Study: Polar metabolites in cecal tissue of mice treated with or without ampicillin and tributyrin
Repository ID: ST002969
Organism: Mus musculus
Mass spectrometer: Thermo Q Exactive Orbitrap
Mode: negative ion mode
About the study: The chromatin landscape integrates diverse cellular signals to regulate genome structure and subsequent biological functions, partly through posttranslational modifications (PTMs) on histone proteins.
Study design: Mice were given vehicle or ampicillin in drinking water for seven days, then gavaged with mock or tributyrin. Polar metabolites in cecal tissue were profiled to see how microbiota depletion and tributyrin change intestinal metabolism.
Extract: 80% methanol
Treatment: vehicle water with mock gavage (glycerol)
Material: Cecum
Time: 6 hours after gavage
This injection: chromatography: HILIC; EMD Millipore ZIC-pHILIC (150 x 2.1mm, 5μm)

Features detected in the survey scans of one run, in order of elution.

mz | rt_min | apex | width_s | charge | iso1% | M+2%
113.025 | 12.82 | 3.7e5 | 45 | 1 | 6 | -
225.062 | 12.82 | 3.6e5 | 51 | 1 | 8 | -
227.023 | 12.82 | 1.1e5 | 19 | - | - | -
95.014 | 12.82 | 3.5e4 | 38 | - | - | -
152.002 | 12.82 | 3.3e4 | 13 | - | - | -
442.127 | 12.83 | 8.8e4 | 12 | 1 | 20 | 3
458.101 | 12.83 | 3.8e4 | 10 | 1 | 16 | 13
420.145 | 12.86 | 2.5e5 | 15 | 1 | 16 | -
143.035 | 12.86 | 2.0e5 | 49 | - | - | -
85.030 | 12.86 | 1.7e5 | 42 | 1 | 6 | -
125.024 | 12.86 | 4.4e4 | 55 | - | - | -
238.994 | 12.86 | 3.7e4 | 13 | - | - | -
78.959 | 12.86 | 3.4e4 | 6 | - | - | -
699.231 | 12.86 | 3.8e4 | 9 | 1 | 29 | -
161.046 | 12.89 | 3.5e5 | 65 | - | - | -
59.014 | 12.89 | 3.4e5 | 23 | - | - | -
132.030 | 12.89 | 1.9e5 | 13 | - | - | -
274.177 | 12.89 | 1.5e5 | 13 | 1 | 15 | -
293.069 | 12.89 | 4.4e4 | 13 | - | - | -
205.083 | 12.89 | 3.7e4 | 17 | - | - | -
160.062 | 12.89 | 3.6e4 | 21 | - | - | -
454.241 | 12.89 | 9.1e4 | 13 | 1 | 22 | 4
677.248 | 12.89 | 6.4e4 | 13 | 1 | 29 | 10
149.046 | 12.92 | 2.6e5 | 32 | - | - | -
115.040 | 12.92 | 1.1e5 | 36 | - | - | -
370.088 | 12.92 | 4.3e4 | 13 | - | - | -
627.194 | 12.92 | 7.5e4 | 11 | 1 | 18 | 5
643.166 | 12.92 | 4.3e4 | 11 | 1 | 20 | 11
383.114 | 12.95 | 1.0e5 | 17 | 1 | 18 | 36
155.002 | 12.95 | 3.5e4 | 13 | - | - | -
832.303 | 12.96 | 6.9e4 | 11 | 1 | 30 | 9
770.301 | 12.96 | 3.7e4 | 13 | 1 | 28 | -
175.072 | 12.98 | 2.7e5 | 13 | 1 | 8 | -
177.040 | 12.98 | 1.4e5 | 23 | - | - | -
145.062 | 12.98 | 8.3e4 | 104 | - | - | -
816.308 | 12.99 | 2.4e5 | 11 | 1 | 30 | 9
344.102 | 13.01 | 1.6e5 | 15 | 1 | 11 | -
170.053 | 13.01 | 1.6e5 | 15 | - | - | -
126.031 | 13.01 | 1.3e5 | 9 | - | - | -
318.096 | 13.01 | 1.0e5 | 17 | - | - | -
197.022 | 13.01 | 6.2e4 | 19 | - | - | -
256.096 | 13.01 | 5.6e4 | 17 | - | - | -
350.116 | 13.01 | 5.5e4 | 13 | - | - | -
712.257 | 13.02 | 3.8e4 | 15 | 1 | 24 | -
521.184 | 13.02 | 3.4e4 | 17 | 1 | 16 | -
171.006 | 13.04 | 3.7e5 | 19 | - | - | -
78.959 | 13.04 | 1.2e5 | 17 | - | - | -
226.049 | 13.04 | 1.1e5 | 17 | - | - | -
107.036 | 13.04 | 1.0e5 | 9 | - | - | -
230.020 | 13.04 | 7.7e4 | 15 | - | - | -
131.059 | 13.04 | 6.0e4 | 7 | - | - | -
145.051 | 13.04 | 3.6e4 | 9 | - | - | -
166.035 | 13.04 | 3.6e4 | 13 | - | - | -
328.097 | 13.04 | 3.6e4 | 20 | - | - | -
690.274 | 13.05 | 4.5e4 | 13 | 1 | 29 | 6
310.126 | 13.07 | 2.8e5 | 20 | 1 | 10 | -
245.043 | 13.07 | 6.2e4 | 15 | - | - | -
213.017 | 13.07 | 4.0e4 | 15 | - | - | -
195.051 | 13.07 | 3.8e4 | 28 | - | - | -
189.041 | 13.07 | 3.8e4 | 13 | - | - | -
175.061 | 13.07 | 3.6e4 | 30 | - | - | -
149.995 | 13.07 | 3.4e4 | 74 | - | - | -
209.067 | 13.10 | 7.4e4 | 19 | - | - | -
251.077 | 13.10 | 4.1e4 | 15 | - | - | -
110.025 | 13.10 | 4.0e4 | 199 | - | - | -
112.040 | 13.10 | 3.4e4 | 168 | - | - | -
244.119 | 13.10 | 3.4e4 | 28 | - | - | -
775.338 | 13.11 | 2.3e5 | 13 | 1 | 28 | 7
784.151 | 13.11 | 2.0e5 | 15 | 1 | 33 | 9
797.321 | 13.11 | 5.2e4 | 17 | 1 | 30 | -
92.007 | 13.13 | 5.9e4 | 85 | - | - | -
228.081 | 13.13 | 4.8e4 | 21 | - | - | -
170.021 | 13.16 | 1.7e5 | 168 | - | - | -
125.018 | 13.16 | 1.2e5 | 17 | - | - | -
89.038 | 13.16 | 1.0e5 | 19 | - | - | -
145.052 | 13.16 | 9.0e4 | 6 | - | - | -
88.067 | 13.16 | 5.8e4 | 13 | - | - | -
212.024 | 13.16 | 4.2e4 | 13 | - | - | -
200.056 | 13.16 | 3.4e4 | 13 | - | - | -
649.305 | 13.17 | 1.8e5 | 13 | 1 | 23 | 5
518.235 | 13.17 | 7.5e4 | 15 | 1 | 17 | 4
131.059 | 13.20 | 1.1e5 | 13 | - | - | -
261.132 | 13.20 | 1.0e5 | 15 | - | - | -
141.980 | 13.20 | 5.2e4 | 13 | - | - | -
300.039 | 13.20 | 4.2e4 | 26 | - | - | -
310.115 | 13.20 | 3.6e4 | 17 | - | - | -
540.217 | 13.20 | 7.1e4 | 17 | 1 | 17 | 3
780.375 | 13.20 | 6.1e4 | 13 | 1 | 33 | 7
112.052 | 13.23 | 3.8e5 | 111 | 1 | 4 | -
72.996 | 13.23 | 1.6e5 | 17 | - | - | -
366.109 | 13.23 | 1.5e5 | 13 | - | - | -
190.072 | 13.23 | 1.5e5 | 13 | - | - | -
170.997 | 13.23 | 1.1e5 | 23 | - | - | -
111.009 | 13.23 | 8.7e4 | 30 | - | - | -
323.079 | 13.23 | 8.7e4 | 11 | - | - | -
283.030 | 13.23 | 6.9e4 | 15 | - | - | -
88.014 | 13.23 | 5.7e4 | 15 | - | - | -
137.987 | 13.23 | 5.3e4 | 19 | - | - | -
97.028 | 13.23 | 4.0e4 | 15 | - | - | -
654.341 | 13.23 | 9.9e4 | 13 | 1 | 21 | 5
785.411 | 13.23 | 5.7e4 | 11 | 1 | 30 | 7
556.191 | 13.23 | 4.3e4 | 19 | 1 | 16 | 7
283.114 | 13.26 | 3.0e5 | 17 | 1 | 9 | -
132.030 | 13.26 | 1.2e5 | 13 | - | - | -
127.999 | 13.26 | 5.6e4 | 47 | - | - | -
294.993 | 13.26 | 4.9e4 | 21 | - | - | -
252.066 | 13.26 | 4.3e4 | 15 | - | - | -
239.115 | 13.26 | 3.8e4 | 13 | - | - | -
523.271 | 13.26 | 5.0e4 | 13 | 1 | 20 | -
112.023 | 13.29 | 1.2e5 | 602 | - | - | -
299.088 | 13.29 | 8.2e4 | 17 | - | - | -
290.088 | 13.29 | 6.1e4 | 17 | - | - | -
99.020 | 13.29 | 4.3e4 | 36 | - | - | -
545.255 | 13.30 | 3.5e4 | 13 | 1 | 19 | -
676.324 | 13.30 | 3.4e4 | 11 | 1 | 28 | -
198.050 | 13.32 | 2.1e5 | 21 | - | - | -
131.035 | 13.32 | 1.8e5 | 47 | - | - | -
87.045 | 13.32 | 1.5e5 | 27 | - | - | -
452.140 | 13.33 | 5.5e4 | 10 | 1 | 15 | 10
665.173 | 13.33 | 4.6e4 | 48 | 1 | 26 | 8
739.149 | 13.33 | 3.6e4 | 11 | 1 | 28 | -
138.020 | 13.35 | 1.7e5 | 8 | - | - | -
72.997 | 13.35 | 1.6e5 | 15 | - | - | -
103.040 | 13.35 | 1.5e5 | 15 | - | - | -
298.114 | 13.35 | 1.2e5 | 11 | - | - | -
72.993 | 13.35 | 1.2e5 | 195 | - | - | -
167.013 | 13.35 | 7.6e4 | 13 | - | - | -
351.074 | 13.35 | 6.4e4 | 13 | - | - | -
215.033 | 13.35 | 4.3e4 | 13 | - | - | -
216.088 | 13.35 | 3.8e4 | 13 | - | - | -
211.040 | 13.35 | 3.5e4 | 11 | - | - | -
287.052 | 13.39 | 3.5e5 | 13 | 1 | 9 | -
107.036 | 13.39 | 1.7e5 | 11 | - | - | -
123.902 | 13.39 | 1.1e5 | 25 | - | - | -
115.040 | 13.39 | 1.0e5 | 107 | - | - | -
88.004 | 13.39 | 7.4e4 | 72 | - | - | -
92.026 | 13.39 | 5.0e4 | 11 | - | - | -
214.024 | 13.39 | 4.0e4 | 13 | - | - | -
88.988 | 13.39 | 3.6e4 | 45 | - | - | -
124.052 | 13.39 | 3.4e4 | 10 | - | - | -
200.068 | 13.39 | 3.4e4 | 15 | - | - | -
74.025 | 13.42 | 2.6e5 | 17 | - | - | -
121.030 | 13.42 | 1.8e5 | 38 | - | - | -
72.009 | 13.42 | 1.5e5 | 15 | - | - | -
247.130 | 13.42 | 4.8e4 | 11 | - | - | -
243.062 | 13.42 | 3.6e4 | 15 | - | - | -
123.062 | 13.45 | 3.8e5 | 17 | - | - | -
217.047 | 13.45 | 8.9e4 | 13 | - | - | -
140.072 | 13.45 | 7.7e4 | 23 | - | - | -
248.002 | 13.45 | 4.3e4 | 11 | - | - | -
125.900 | 13.45 | 4.1e4 | 15 | - | - | -
469.101 | 13.46 | 4.5e4 | 59 | - | - | -
349.039 | 13.48 | 1.8e5 | 11 | 1 | 10 | -
186.039 | 13.48 | 1.2e5 | 13 | - | - | -
122.072 | 13.48 | 6.0e4 | 13 | - | - | -
166.062 | 13.48 | 5.6e4 | 17 | - | - | -
58.006 | 13.48 | 3.9e4 | 21 | - | - | -
327.057 | 13.51 | 2.0e5 | 11 | 1 | 11 | -
335.043 | 13.51 | 1.8e5 | 13 | - | - | -
145.052 | 13.51 | 9.1e4 | 11 | - | - | -
231.012 | 13.51 | 7.5e4 | 13 | - | - | -
136.052 | 13.51 | 5.9e4 | 10 | - | - | -
90.010 | 13.51 | 5.6e4 | 13 | - | - | -
355.052 | 13.51 | 5.0e4 | 15 | - | - | -
122.036 | 13.51 | 4.3e4 | 10 | - | - | -
334.046 | 13.51 | 3.9e4 | 13 | - | - | -
107.036 | 13.54 | 2.1e5 | 10 | - | - | -
262.074 | 13.54 | 4.9e4 | 19 | - | - | -
191.056 | 13.58 | 3.1e5 | 17 | 1 | 8 | -
306.052 | 13.58 | 1.3e5 | 15 | - | - | -
321.044 | 13.58 | 1.0e5 | 11 | - | - | -
203.093 | 13.58 | 7.9e4 | 15 | - | - | -
121.052 | 13.58 | 4.5e4 | 10 | - | - | -
140.919 | 13.61 | 1.6e5 | 13 | - | - | -
181.029 | 13.61 | 8.4e4 | 21 | - | - | -
299.062 | 13.61 | 6.9e4 | 13 | - | - | -
203.017 | 13.61 | 5.3e4 | 11 | - | - | -
243.124 | 13.61 | 4.1e4 | 21 | - | - | -
142.917 | 13.64 | 1.6e5 | 15 | - | - | -
154.018 | 13.64 | 8.8e4 | 17 | - | - | -
293.049 | 13.64 | 7.3e4 | 10 | - | - | -
271.067 | 13.64 | 5.3e4 | 13 | - | - | -
313.023 | 13.64 | 4.9e4 | 8 | - | - | -
161.026 | 13.64 | 3.5e4 | 17 | - | - | -
214.956 | 13.67 | 6.0e4 | 15 | - | - | -
255.822 | 13.67 | 5.3e4 | 6 | - | - | -
211.001 | 13.67 | 5.1e4 | 13 | - | - | -
134.979 | 13.67 | 4.6e4 | 12 | - | - | -
117.019 | 13.70 | 2.6e5 | 23 | - | - | -
192.989 | 13.70 | 9.1e4 | 12 | - | - | -
216.954 | 13.70 | 7.5e4 | 13 | - | - | -
135.081 | 13.70 | 4.9e4 | 17 | - | - | -
166.054 | 13.70 | 3.9e4 | 23 | - | - | -
104.954 | 13.70 | 3.8e4 | 17 | - | - | -
146.017 | 13.70 | 3.5e4 | 8 | - | - | -
303.058 | 13.74 | 3.7e5 | 12 | 1 | 11 | -
108.013 | 13.74 | 2.6e5 | 15 | - | - | -
102.957 | 13.74 | 9.1e4 | 21 | - | - | -
214.783 | 13.74 | 4.7e4 | 10 | - | - | -
270.946 | 13.74 | 4.6e4 | 17 | - | - | -
255.087 | 13.74 | 4.4e4 | 10 | - | - | -
323.079 | 13.74 | 3.6e4 | 17 | - | - | -
477.147 | 13.74 | 6.2e4 | 13 | 1 | 18 | 3
173.082 | 13.77 | 2.9e5 | 13 | 1 | 9 | -
239.004 | 13.77 | 2.4e5 | 13 | - | - | -
246.057 | 13.77 | 5.8e4 | 13 | - | - | -
96.922 | 13.77 | 5.3e4 | 12 | - | - | -
224.980 | 13.77 | 4.8e4 | 10 | - | - | -
212.021 | 13.77 | 4.3e4 | 12 | - | - | -
409.079 | 13.77 | 4.2e4 | 13 | - | - | -
55.019 | 13.77 | 3.4e4 | 15 | - | - | -
163.074 | 13.80 | 2.5e5 | 25 | - | - | -
94.925 | 13.80 | 2.5e5 | 13 | - | - | -
174.041 | 13.80 | 2.5e5 | 15 | - | - | -
168.836 | 13.80 | 2.4e5 | 17 | - | - | -
172.830 | 13.80 | 2.2e5 | 17 | - | - | -
168.018 | 13.80 | 1.6e5 | 13 | - | - | -
246.947 | 13.80 | 1.5e5 | 13 | - | - | -
82.972 | 13.80 | 1.5e5 | 21 | - | - | -
248.945 | 13.80 | 1.3e5 | 10 | - | - | -
108.902 | 13.80 | 1.2e5 | 12 | - | - | -
134.865 | 13.80 | 9.6e4 | 25 | - | - | -
208.986 | 13.80 | 9.1e4 | 19 | - | - | -
110.899 | 13.80 | 8.8e4 | 10 | - | - | -
174.829 | 13.80 | 7.7e4 | 12 | - | - | -
148.950 | 13.80 | 5.5e4 | 17 | - | - | -
174.012 | 13.80 | 5.0e4 | 15 | - | - | -
160.062 | 13.80 | 4.9e4 | 13 | - | - | -
326.100 | 13.80 | 4.8e4 | 10 | - | - | -
238.007 | 13.80 | 4.5e4 | 12 | - | - | -
144.030 | 13.80 | 4.5e4 | 17 | - | - | -
505.142 | 13.81 | 6.7e4 | 17 | 1 | 20 | -
509.138 | 13.81 | 4.6e4 | 12 | 1 | 20 | -
134.895 | 13.83 | 3.8e5 | 29 | - | - | -
170.833 | 13.83 | 3.6e5 | 17 | - | - | -
80.975 | 13.83 | 3.3e5 | 21 | - | - | -
165.040 | 13.83 | 3.0e5 | 17 | 1 | 6 | -
377.086 | 13.83 | 2.7e5 | 11 | 1 | 16 | 26
210.932 | 13.83 | 1.5e5 | 11 | - | - | -
103.040 | 13.83 | 1.4e5 | 117 | - | - | -
359.048 | 13.83 | 1.4e5 | 13 | - | - | -
209.030 | 13.83 | 1.2e5 | 17 | - | - | -
231.015 | 13.83 | 8.8e4 | 15 | - | - | -
244.046 | 13.83 | 8.6e4 | 12 | - | - | -
127.999 | 13.83 | 5.9e4 | 34 | - | - | -
136.863 | 13.83 | 5.2e4 | 25 | - | - | -
215.033 | 13.83 | 5.0e4 | 11 | - | - | -
197.940 | 13.83 | 4.9e4 | 8 | - | - | -
188.093 | 13.83 | 4.7e4 | 11 | - | - | -
202.998 | 13.83 | 4.6e4 | 11 | - | - | -
242.103 | 13.83 | 4.3e4 | 13 | - | - | -
114.020 | 13.83 | 4.1e4 | 34 | - | - | -
387.115 | 13.83 | 4.1e4 | 15 | - | - | -
187.098 | 13.83 | 4.0e4 | 8 | - | - | -
236.078 | 13.83 | 3.7e4 | 13 | - | - | -
162.077 | 13.83 | 3.7e4 | 13 | - | - | -
263.044 | 13.83 | 3.7e4 | 17 | - | - | -
286.912 | 13.83 | 3.5e4 | 10 | - | - | -
262.093 | 13.83 | 3.3e4 | 11 | - | - | -
320.092 | 13.86 | 3.5e5 | 11 | 1 | 12 | -
71.014 | 13.86 | 3.0e5 | 23 | - | - | -
99.009 | 13.86 | 2.5e5 | 21 | - | - | -
85.030 | 13.86 | 2.4e5 | 19 | - | - | -
111.009 | 13.86 | 2.0e5 | 19 | - | - | -
181.966 | 13.86 | 1.8e5 | 11 | - | - | -
57.034 | 13.86 | 1.7e5 | 17 | - | - | -
132.868 | 13.86 | 1.6e5 | 27 | - | - | -
193.816 | 13.86 | 1.3e5 | 8 | - | - | -
83.014 | 13.86 | 1.1e5 | 19 | - | - | -
226.012 | 13.86 | 8.0e4 | 13 | - | - | -
73.030 | 13.86 | 7.9e4 | 80 | - | - | -
183.963 | 13.86 | 7.4e4 | 8 | - | - | -
177.845 | 13.86 | 6.2e4 | 8 | - | - | -
135.895 | 13.86 | 5.3e4 | 23 | - | - | -
184.062 | 13.86 | 5.1e4 | 46 | - | - | -
249.062 | 13.86 | 4.9e4 | 11 | - | - | -
102.028 | 13.86 | 4.8e4 | 10 | - | - | -
312.908 | 13.86 | 4.7e4 | 10 | - | - | -
218.031 | 13.86 | 4.3e4 | 59 | - | - | -
202.978 | 13.86 | 3.9e4 | 10 | - | - | -
216.993 | 13.86 | 3.4e4 | 13 | - | - | -
558.990 | 13.87 | 5.3e4 | 8 | - | - | -
580.972 | 13.87 | 3.9e4 | 8 | - | - | -
280.104 | 13.90 | 3.4e5 | 10 | - | - | -
271.004 | 13.90 | 3.0e5 | 10 | - | - | -
201.802 | 13.90 | 2.6e5 | 8 | - | - | -
164.836 | 13.90 | 1.9e5 | 10 | - | - | -
286.978 | 13.90 | 1.0e5 | 8 | - | - | -
214.997 | 13.90 | 1.0e5 | 17 | - | - | -
133.014 | 13.90 | 9.9e4 | 17 | - | - | -
142.999 | 13.90 | 8.8e4 | 17 | - | - | -
121.052 | 13.90 | 6.4e4 | 10 | - | - | -
179.842 | 13.90 | 6.4e4 | 6 | - | - | -
305.045 | 13.90 | 5.7e4 | 29 | - | - | -
306.076 | 13.90 | 4.8e4 | 19 | - | - | -
305.135 | 13.90 | 3.8e4 | 11 | - | - | -
210.983 | 13.90 | 3.6e4 | 13 | - | - | -
238.128 | 13.90 | 3.6e4 | 13 | - | - | -
193.024 | 13.90 | 3.6e4 | 13 | - | - | -
189.077 | 13.90 | 3.4e4 | 19 | - | - | -
175.062 | 13.90 | 3.3e4 | 11 | - | - | -
445.107 | 13.90 | 2.0e5 | 10 | 1 | 13 | 7
521.034 | 13.90 | 1.7e5 | 10 | 1 | 10 | 15
537.008 | 13.90 | 9.6e4 | 10 | 1 | 13 | 23
646.051 | 13.90 | 9.1e4 | 10 | 1 | 14 | 21
543.018 | 13.90 | 4.9e4 | 8 | - | - | -
662.023 | 13.90 | 4.6e4 | 10 | 1 | 16 | 27
793.045 | 13.90 | 3.8e4 | 6 | - | - | -
809.019 | 13.90 | 3.5e4 | 6 | - | - | -
121.030 | 13.93 | 3.5e5 | 55 | - | - | -
196.000 | 13.93 | 2.2e5 | 19 | - | - | -
152.872 | 13.93 | 1.9e5 | 17 | - | - | -
294.993 | 13.93 | 1.8e5 | 17 | - | - | -
115.004 | 13.93 | 1.8e5 | 19 | - | - | -
161.009 | 13.93 | 1.3e5 | 19 | - | - | -
105.019 | 13.93 | 1.3e5 | 17 | - | - | -
154.869 | 13.93 | 1.3e5 | 19 | - | - | -
136.892 | 13.93 | 1.2e5 | 29 | - | - | -
266.999 | 13.93 | 1.1e5 | 15 | - | - | -
201.077 | 13.93 | 6.7e4 | 11 | - | - | -
290.088 | 13.93 | 6.1e4 | 11 | - | - | -
771.064 | 13.93 | 1.2e5 | 10 | 1 | 22 | 31
787.037 | 13.93 | 5.8e4 | 10 | 1 | 21 | 37
321.083 | 13.96 | 1.3e5 | 15 | 1 | 24 | -
159.067 | 13.96 | 5.0e4 | 21 | - | - | -
298.024 | 13.96 | 4.9e4 | 15 | - | - | -
293.997 | 13.96 | 3.7e4 | 13 | - | - | -
109.041 | 13.99 | 2.1e5 | 150 | - | - | -
127.015 | 13.99 | 8.3e4 | 147 | - | - | -
92.026 | 13.99 | 7.1e4 | 19 | - | - | -
433.113 | 13.99 | 5.0e4 | 11 | - | - | -
178.978 | 13.99 | 4.1e4 | 59 | - | - | -
107.025 | 13.99 | 4.0e4 | 23 | - | - | -
82.030 | 13.99 | 3.8e4 | 8 | - | - | -
72.998 | 14.02 | 2.7e5 | 11 | - | - | -
346.008 | 14.02 | 8.2e4 | 15 | - | - | -
223.109 | 14.02 | 7.9e4 | 19 | - | - | -
206.082 | 14.02 | 6.1e4 | 88 | - | - | -
811.589 | 14.03 | 4.3e4 | 21 | 2 | 50 | -
81.953 | 14.05 | 1.0e5 | 15 | - | - | -
63.962 | 14.05 | 6.1e4 | 17 | - | - | -
192.051 | 14.05 | 4.5e4 | 17 | - | - | -
123.918 | 14.05 | 4.3e4 | 11 | - | - | -
93.973 | 14.05 | 4.1e4 | 9 | - | - | -
124.052 | 14.09 | 2.2e5 | 9 | - | - | -
80.965 | 14.09 | 3.8e4 | 17 | - | - | -
572.081 | 14.09 | 1.4e5 | 15 | 1 | 19 | 4
543.042 | 14.09 | 6.6e4 | 13 | 1 | 15 | 18
793.072 | 14.09 | 4.6e4 | 15 | 1 | 23 | 34
668.057 | 14.09 | 4.3e4 | 15 | 1 | 19 | 26
125.036 | 14.12 | 1.1e5 | 148 | - | - | -
146.059 | 14.12 | 6.6e4 | 17 | - | - | -
413.135 | 14.12 | 6.4e4 | 17 | - | - | -
106.981 | 14.12 | 5.9e4 | 19 | - | - | -
181.072 | 14.12 | 3.4e4 | 9 | - | - | -
624.067 | 14.12 | 3.8e5 | 29 | 1 | 18 | 24
874.598 | 14.12 | 4.6e4 | 21 | - | - | -
288.120 | 14.15 | 3.4e5 | 15 | - | - | -
72.997 | 14.15 | 3.2e5 | 13 | - | - | -
111.947 | 14.15 | 6.8e4 | 17 | - | - | -
875.097 | 14.16 | 1.4e5 | 25 | - | - | -
127.006 | 14.18 | 9.1e4 | 8 | - | - | -
130.087 | 14.18 | 6.6e4 | 86 | - | - | -
100.004 | 14.18 | 6.4e4 | 553 | - | - | -
250.020 | 14.18 | 4.3e4 | 15 | - | - | -
270.077 | 14.18 | 3.4e4 | 10 | - | - | -
573.018 | 14.22 | 7.0e4 | 8 | - | - | -
123.902 | 14.24 | 1.2e5 | 46 | - | - | -
299.025 | 14.24 | 4.9e4 | 13 | - | - | -
138.020 | 14.24 | 3.7e4 | 36 | - | - | -
270.029 | 14.28 | 1.3e5 | 23 | - | - | -
125.900 | 14.28 | 4.3e4 | 8 | - | - | -
456.088 | 14.28 | 4.0e4 | 19 | 1 | 21 | 8
138.988 | 14.31 | 6.1e4 | 15 | - | - | -
132.057 | 14.31 | 5.5e4 | 27 | - | - | -
521.034 | 14.31 | 1.6e5 | 12 | 1 | 13 | 15
771.064 | 14.31 | 1.2e5 | 11 | 1 | 20 | 28
646.051 | 14.31 | 8.3e4 | 10 | 1 | 15 | 24
537.008 | 14.31 | 8.0e4 | 12 | 1 | 14 | 27
787.037 | 14.31 | 6.2e4 | 10 | 1 | 18 | 34
662.023 | 14.31 | 4.1e4 | 10 | 1 | 20 | 26
140.072 | 14.34 | 7.6e4 | 27 | - | - | -
215.992 | 14.34 | 5.0e4 | 25 | - | - | -
135.971 | 14.34 | 3.8e4 | 125 | - | - | -
450.129 | 14.35 | 9.2e4 | 13 | 1 | 14 | -
558.990 | 14.35 | 4.9e4 | 10 | 1 | 12 | 23
543.019 | 14.35 | 4.5e4 | 10 | 1 | 11 | -
793.045 | 14.35 | 3.6e4 | 10 | 1 | 24 | 24
809.019 | 14.35 | 3.3e4 | 10 | 1 | 21 | 34
271.004 | 14.37 | 3.4e5 | 14 | - | - | -
286.978 | 14.37 | 1.1e5 | 13 | - | - | -
202.072 | 14.37 | 1.1e5 | 13 | 1 | 9 | -
327.087 | 14.37 | 8.6e4 | 13 | - | - | -
170.997 | 14.37 | 7.0e4 | 44 | - | - | -
164.028 | 14.37 | 5.5e4 | 25 | - | - | -
264.109 | 14.37 | 4.4e4 | 14 | - | - | -
176.057 | 14.37 | 4.4e4 | 19 | - | - | -
269.014 | 14.37 | 3.6e4 | 13 | - | - | -
116.047 | 14.37 | 3.5e4 | 17 | - | - | -
273.000 | 14.37 | 3.5e4 | 12 | - | - | -
